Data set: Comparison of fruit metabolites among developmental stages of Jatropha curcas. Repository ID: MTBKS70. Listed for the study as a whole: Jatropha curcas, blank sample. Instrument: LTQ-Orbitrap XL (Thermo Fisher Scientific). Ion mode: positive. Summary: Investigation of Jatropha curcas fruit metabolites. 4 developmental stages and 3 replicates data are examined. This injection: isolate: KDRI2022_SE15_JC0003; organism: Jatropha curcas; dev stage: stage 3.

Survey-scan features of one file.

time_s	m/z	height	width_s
1220	302.207	8.8e4	9
1220	801.051	6.5e4	10
1220	554.040	5.7e4	28
1220	188.107	3.9e4	9
1222	235.175	6.3e4	60
1222	102.090	3.9e4	19
1223	1238.097	4.6e4	16
1225	975.095	3.9e5	11
1225	1127.106	3.2e5	11
1225	624.056	1.1e5	11
1225	1109.096	1.0e5	11
1225	1149.088	9.2e4	14
1225	632.043	8.3e4	11
1225	603.543	7.1e4	14
1225	915.979	4.2e4	12
1225	279.170	4.1e4	7
1225	616.068	4.0e4	9
1227	339.107	2.2e5	11
1227	833.106	9.2e4	11
1227	746.393	8.1e4	7
1227	147.044	5.4e4	9
1227	1165.062	4.0e4	12
1227	834.407	3.9e4	31
1229	319.152	1.4e5	7
1229	389.217	9.4e4	9
1229	478.224	6.3e4	7
1229	850.131	5.5e4	12
1229	570.727	5.3e4	7
1229	209.154	3.9e4	10
1230	412.218	4.5e5	8
1230	257.138	1.4e5	8
1230	775.099	7.4e4	21
1230	263.149	7.1e4	7
1230	295.102	6.8e4	7
1230	419.149	6.6e4	8
1230	217.073	3.7e4	7
1230	792.126	3.7e4	23
1232	346.234	4.2e4	8
1234	471.090	1.1e5	10
1234	332.218	9.0e4	8
